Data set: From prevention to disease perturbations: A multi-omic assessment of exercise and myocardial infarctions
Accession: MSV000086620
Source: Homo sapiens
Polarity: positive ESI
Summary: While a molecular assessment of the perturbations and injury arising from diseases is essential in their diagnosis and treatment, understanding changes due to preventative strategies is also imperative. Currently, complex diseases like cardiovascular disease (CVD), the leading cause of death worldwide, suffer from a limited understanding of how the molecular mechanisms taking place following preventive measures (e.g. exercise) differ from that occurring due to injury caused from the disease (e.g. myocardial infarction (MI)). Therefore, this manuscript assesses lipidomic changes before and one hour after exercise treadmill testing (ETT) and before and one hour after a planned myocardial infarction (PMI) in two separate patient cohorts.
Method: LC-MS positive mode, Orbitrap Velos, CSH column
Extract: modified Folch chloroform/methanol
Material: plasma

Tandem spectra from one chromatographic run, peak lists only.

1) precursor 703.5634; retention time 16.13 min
[184.1213,100%]
[184.9979,20%]
[186.0092,3%]
[684.6199,12%]
[685.5868,5%]

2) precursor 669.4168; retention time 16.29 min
[283.2655,2%]
[544.3670,4%]
[611.3453,100%]
[612.3624,8%]
[652.9388,2%]

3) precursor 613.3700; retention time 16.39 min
[444.1801,8%]
[445.1833,10%]
[499.2411,5%]
[500.2427,51%]
[501.2456,100%]
[556.3057,5%]
[557.3088,27%]

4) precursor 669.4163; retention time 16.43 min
[365.3593,3%]
[413.4691,7%]
[469.5516,2%]
[543.1996,3%]
[544.4698,4%]
[598.2861,2%]
[611.3098,100%]
[620.5433,3%]
[628.4182,3%]
[637.6610,2%]

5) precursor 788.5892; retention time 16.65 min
[108.0570,2%]
[124.9994,4%]
[160.0400,2%]
[184.0733,100%]
[288.9540,2%]
[337.1805,3%]
[450.2990,7%]
[502.3299,12%]
[634.9813,3%]
[668.9275,3%]

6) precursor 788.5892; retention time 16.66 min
[184.0198,69%]
[450.3165,20%]
[502.3176,88%]
[524.3297,17%]
[527.4142,11%]
[575.6374,7%]
[595.6016,11%]
[605.4283,27%]
[647.5734,35%]
[661.6951,10%]
[674.4634,23%]
[677.4660,13%]
[727.5987,6%]
[728.6186,13%]
[729.4402,51%]
[730.6415,100%]
[745.4540,8%]
[752.5877,70%]
[753.6322,34%]
[758.4965,7%]
[770.6096,31%]
[771.6696,54%]

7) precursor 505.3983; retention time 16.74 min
[241.2727,5%]
[275.2862,5%]
[283.2061,4%]
[299.3472,7%]
[361.3056,5%]
[382.1961,7%]
[384.7231,4%]
[411.0208,5%]
[421.0972,5%]
[429.8193,4%]
[433.3774,19%]
[445.4342,19%]
[447.3129,13%]
[448.4010,5%]
[469.4823,5%]
[484.4756,4%]
[485.1863,6%]
[487.5576,58%]
[488.4709,5%]
[497.0779,87%]
[497.8400,5%]
[505.3976,100%]

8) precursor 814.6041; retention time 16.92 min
[124.0499,5%]
[145.1021,6%]
[146.9815,30%]
[152.8687,5%]
[184.0730,53%]
[415.9058,5%]
[507.3052,5%]
[609.4825,13%]
[631.4682,100%]

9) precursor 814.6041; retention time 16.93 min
[184.0497,3%]
[631.4537,11%]
[755.3905,100%]
[756.5086,47%]
[796.6266,2%]

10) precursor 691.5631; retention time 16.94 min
[124.9997,2%]
[184.0732,100%]
[185.0766,28%]
[186.0774,11%]

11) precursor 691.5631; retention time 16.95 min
[184.0462,100%]
[184.9964,21%]
[186.0238,3%]
[672.5632,12%]
[673.5516,5%]

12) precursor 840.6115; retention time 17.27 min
[98.1162,3%]
[146.9815,25%]
[161.7985,4%]
[184.0732,100%]
[189.8732,3%]
[193.2316,4%]
[227.2012,8%]
[269.9435,4%]
[454.8230,4%]
[478.3280,7%]
[524.3143,14%]
[530.1443,4%]
[597.4683,5%]
[619.4684,19%]
[622.2857,4%]
[635.5128,4%]
[657.4857,36%]
[680.5530,4%]

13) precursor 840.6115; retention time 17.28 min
[184.0967,10%]
[478.3354,5%]
[502.3533,5%]
[503.3662,4%]
[524.4040,17%]
[525.3477,4%]
[558.3081,7%]
[627.4919,8%]
[654.5905,4%]
[655.4655,17%]
[657.5421,15%]
[769.5184,6%]
[777.5710,4%]
[778.5880,7%]
[779.6132,7%]
[780.5834,39%]
[781.4559,100%]
[782.6442,32%]
[802.6586,64%]
[803.6029,22%]
[811.5357,6%]
[828.6617,4%]

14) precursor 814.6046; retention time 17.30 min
[184.0392,39%]
[476.4462,10%]
[478.3608,9%]
[502.4763,27%]
[503.4626,13%]
[526.4638,11%]
[628.5694,12%]
[629.5330,63%]
[631.4684,27%]
[661.9011,12%]
[662.8999,16%]
[674.0640,52%]
[674.9601,10%]
[685.7538,39%]
[686.7040,10%]
[754.6363,10%]
[755.5486,100%]
[756.6082,88%]
[776.5034,10%]
[778.4410,21%]
[779.6122,11%]
[796.4321,30%]

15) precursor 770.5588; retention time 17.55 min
[184.0265,100%]
[185.0162,21%]
[186.0232,3%]
[645.5269,8%]
[646.5059,11%]

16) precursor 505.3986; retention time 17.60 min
[265.2886,6%]
[266.3362,4%]
[343.3198,4%]
[369.3325,3%]
[405.3992,3%]
[411.0241,4%]
[417.8521,3%]
[423.7655,3%]
[445.3216,11%]
[446.3772,6%]
[447.2909,9%]
[448.0457,3%]
[449.3877,3%]
[461.2154,6%]
[474.2006,4%]
[477.3967,7%]
[483.3463,3%]
[486.5141,5%]
[487.4425,30%]
[488.3014,12%]
[496.8196,55%]
[505.4016,100%]

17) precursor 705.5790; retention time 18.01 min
[184.0686,100%]
[185.0528,20%]
[686.6476,13%]
[687.6304,4%]

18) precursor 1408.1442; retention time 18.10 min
[98.9839,4%]
[124.9997,11%]
[184.0732,100%]
[185.0767,10%]
[186.0774,2%]

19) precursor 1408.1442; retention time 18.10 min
[685.6371,3%]
[686.6355,3%]
[703.7382,94%]
[704.5602,100%]
[705.4534,23%]
[706.4570,4%]
[717.6161,3%]
[718.6150,4%]
[886.7471,53%]
[887.6560,74%]
[888.5958,19%]
[889.5939,3%]

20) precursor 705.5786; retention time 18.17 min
[184.0438,100%]
[185.0204,19%]
[186.0397,2%]
[686.5435,14%]
[687.5336,3%]

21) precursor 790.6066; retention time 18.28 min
[184.0431,100%]
[262.3101,2%]
[476.3602,2%]
[478.1625,3%]
[524.2692,9%]
[526.3939,7%]
[610.7018,3%]
[649.4606,22%]
[661.5715,2%]
[666.6865,2%]
[731.4803,5%]
[732.5486,31%]
[773.5490,2%]

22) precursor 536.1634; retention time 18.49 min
[147.0657,21%]
[149.0448,37%]
[167.0554,3%]
[207.0323,2%]
[221.0844,13%]
[223.0637,9%]
[225.0430,3%]
[239.0950,3%]
[281.0511,100%]
[299.0617,43%]
[326.9659,17%]
[341.0178,16%]
[344.9765,13%]
[355.0701,3%]
[359.0286,7%]
[415.0368,37%]

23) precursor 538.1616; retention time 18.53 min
[281.0568,8%]
[282.0394,5%]
[283.0568,10%]
[298.9617,2%]
[301.0753,2%]
[504.2914,7%]
[505.0929,40%]
[520.2524,19%]
[521.1297,100%]

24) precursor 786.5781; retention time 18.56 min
[124.9997,3%]
[184.0732,100%]
[185.0767,44%]
[186.0775,42%]
[187.0811,9%]
[623.5014,2%]
[645.4851,8%]

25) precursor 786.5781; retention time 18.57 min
[184.0502,100%]
[185.0531,48%]
[186.0431,48%]
[187.0261,11%]
[188.0920,2%]
[645.5004,28%]
[663.5151,4%]
[743.4579,35%]

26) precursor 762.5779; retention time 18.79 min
[124.9997,4%]
[184.0733,100%]
[185.0768,38%]
[186.0776,38%]
[187.0812,7%]

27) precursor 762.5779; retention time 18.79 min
[184.0168,100%]
[185.0261,44%]
[186.0165,36%]
[186.9996,5%]

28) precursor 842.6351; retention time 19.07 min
[146.9815,37%]
[152.9572,4%]
[166.9740,3%]
[184.0731,95%]
[290.1861,3%]
[296.1918,4%]
[512.8177,4%]
[637.5232,16%]
[659.5001,100%]
[695.4238,4%]
[773.5382,4%]
[783.4916,15%]
[829.4988,4%]

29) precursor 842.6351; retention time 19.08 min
[502.2958,2%]
[659.5056,12%]
[783.5174,100%]
[784.6457,84%]
[785.2781,3%]

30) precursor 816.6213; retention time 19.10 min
[184.0374,100%]
[502.3479,4%]
[503.5136,2%]
[504.4108,3%]
[506.4307,4%]
[550.3492,16%]
[674.8167,12%]
[675.6755,15%]
[756.6545,4%]
[757.6016,8%]
[758.7000,26%]
[773.6047,2%]
[799.7957,2%]
